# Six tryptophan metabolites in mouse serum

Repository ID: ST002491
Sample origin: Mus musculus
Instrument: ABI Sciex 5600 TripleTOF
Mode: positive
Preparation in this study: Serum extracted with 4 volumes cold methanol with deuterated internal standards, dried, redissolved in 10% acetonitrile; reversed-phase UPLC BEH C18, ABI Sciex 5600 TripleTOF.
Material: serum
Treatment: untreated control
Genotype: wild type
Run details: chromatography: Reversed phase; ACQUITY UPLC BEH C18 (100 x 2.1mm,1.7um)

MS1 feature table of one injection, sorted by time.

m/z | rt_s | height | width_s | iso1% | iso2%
426.310 | 715 | 3.8e2 | 24 | - | -
978.093 | 715 | 3.6e2 | 17 | - | -
396.262 | 715 | 3.2e2 | 36 | - | -
68.993 | 715 | 2.8e2 | 90 | - | -
249.148 | 715 | 2.5e2 | 52 | - | -
623.325 | 715 | 1.9e2 | 14 | - | -
935.641 | 715 | 1.8e2 | 29 | - | -
115.963 | 715 | 1.6e2 | 26 | - | -
491.320 | 718 | 1.4e3 | 19 | 31 | -
342.266 | 718 | 9.5e2 | 7 | - | -
261.147 | 718 | 8.8e2 | 10 | - | -
267.158 | 718 | 5.9e2 | 21 | - | -
239.164 | 718 | 5.4e2 | 10 | - | -
221.154 | 718 | 5.4e2 | 14 | - | -
530.391 | 722 | 1.7e3 | 17 | 42 | -
486.363 | 722 | 1.5e3 | 19 | 22 | -
289.141 | 722 | 7.1e2 | 10 | - | -
469.337 | 722 | 4.7e2 | 19 | - | -
956.369 | 722 | 2.6e2 | 26 | - | -
574.416 | 725 | 1.8e3 | 14 | - | -
535.345 | 725 | 1.8e3 | 17 | - | -
579.373 | 725 | 1.4e3 | 12 | 32 | -
618.445 | 725 | 1.3e3 | 12 | - | -
623.400 | 725 | 1.1e3 | 12 | 32 | -
473.325 | 725 | 6.8e2 | 38 | 40 | -
513.361 | 725 | 5.6e2 | 12 | - | -
415.320 | 725 | 4.4e2 | 14 | - | -
935.498 | 725 | 4.0e2 | 12 | - | -
557.390 | 725 | 3.9e2 | 14 | - | -
550.313 | 725 | 3.9e2 | 17 | - | -
385.216 | 725 | 3.1e2 | 19 | - | -
432.282 | 725 | 2.1e2 | 12 | - | -
351.240 | 725 | 2.1e2 | 12 | - | -
534.318 | 727 | 1.2e3 | 14 | - | -
485.327 | 727 | 8.2e2 | 12 | - | -
662.470 | 727 | 5.7e2 | 14 | - | -
186.222 | 727 | 5.2e2 | 62 | - | -
667.426 | 727 | 4.3e2 | 12 | - | -
896.488 | 727 | 3.0e2 | 14 | - | -
100.957 | 727 | 1.9e2 | 14 | - | -
